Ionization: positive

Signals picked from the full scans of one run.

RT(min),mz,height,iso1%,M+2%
0.09,113.966,5.1e1,-,-
0.18,130.969,5.0e1,-,-
0.39,158.965,8.6e1,-,-
0.64,128.956,4.3e1,-,-
0.70,182.964,2.8e2,-,-
0.70,640.885,2.0e2,-,-
0.70,638.890,1.7e2,-,-
0.70,224.993,1.5e2,-,-
0.70,639.889,1.5e2,-,-
0.70,382.933,1.4e2,-,-
0.70,114.990,1.2e2,-,-
0.70,671.836,1.1e2,-,-
0.70,202.973,1.1e2,-,-
0.70,524.905,5.8e1,-,-
0.71,110.002,7.7e2,-,-
0.71,223.990,4.3e2,-,-
0.71,112.007,3.0e2,-,-
0.71,111.010,2.9e2,-,-
0.71,200.974,2.4e2,-,-
0.71,254.944,1.8e2,-,-
0.71,213.917,1.7e2,-,-
0.71,225.990,1.6e2,-,-
0.71,128.021,1.4e2,-,-
0.71,151.037,1.4e2,-,-
0.71,268.949,1.1e2,-,-
0.71,384.929,1.1e2,-,-
0.71,299.905,9.1e1,-,-
0.71,669.838,8.2e1,-,-
0.71,201.978,8.1e1,-,-
0.71,255.947,7.3e1,-,-
0.71,415.879,6.6e1,-,-
0.71,444.832,6.2e1,-,-
0.71,256.946,4.6e1,-,-
0.71,441.879,4.4e1,-,-
0.71,100.027,4.4e1,-,-
0.71,296.946,4.3e1,-,-
0.72,140.963,2.1e2,-,-
0.72,183.966,8.2e1,-,-
0.72,410.928,6.2e1,-,-
0.72,643.882,5.5e1,-,-
0.73,112.970,8.4e1,-,-
0.75,320.868,4.5e2,-,-
0.77,526.759,3.7e2,-,-
0.77,442.800,2.6e2,-,-
0.77,358.840,7.6e1,-,-
0.77,1284.429,7.2e1,-,-
0.77,989.547,4.4e1,-,-
0.78,274.876,2.8e2,-,-
0.78,794.625,1.8e2,-,-
0.78,878.580,1.7e2,-,-
0.78,796.614,1.5e2,-,-
0.78,694.679,1.4e2,-,-
0.78,778.646,1.3e2,-,-
0.78,610.725,1.1e2,-,-
0.78,1114.490,8.7e1,-,-
0.78,1292.382,6.0e1,-,-
0.78,1000.517,5.9e1,-,-
0.79,290.847,2.8e3,-,-
0.79,206.882,1.7e3,-,-
0.79,542.730,1.3e3,-,-
0.79,458.772,9.9e2,-,-
0.79,292.849,9.8e2,-,-
0.79,544.730,7.6e2,8,-
0.79,460.770,4.8e2,-,-
0.79,632.652,3.4e2,-,-
0.79,718.616,2.7e2,-,-
0.79,548.695,2.4e2,-,-
0.79,626.699,2.3e2,-,-
0.79,884.538,1.9e2,-,-
0.79,374.812,1.8e2,-,-
0.79,880.579,1.7e2,-,-
0.79,712.656,1.6e2,-,-
0.79,964.540,1.5e2,-,-
0.79,291.855,1.4e2,-,-
0.79,946.556,1.0e2,-,-
0.79,952.530,9.5e1,-,-
0.79,1036.492,9.2e1,-,-
0.79,190.916,8.8e1,-,-
0.79,804.577,7.5e1,-,-
0.79,1214.416,7.4e1,-,-
0.79,1034.515,6.8e1,-,-
0.79,612.715,6.5e1,-,-
0.79,1208.417,6.0e1,-,-
0.79,950.553,4.7e1,-,-
0.79,122.924,9.2e2,-,-
0.79,208.887,6.0e2,-,-
0.79,124.925,1.9e2,-,-
0.79,970.508,1.2e2,-,-
0.79,532.717,9.9e1,-,-
0.79,882.586,8.0e1,-,-
0.79,1134.461,7.7e1,-,-
0.79,1090.482,6.6e1,-,-
0.79,798.607,5.2e1,-,-
0.79,1180.416,4.5e1,-,-
0.80,294.854,1.0e2,-,-
0.81,212.850,4.0e2,-,-
0.81,214.849,1.1e2,-,-
0.82,185.035,5.6e2,-,-
0.82,105.111,1.1e2,-,-
0.82,175.123,9.1e1,-,-
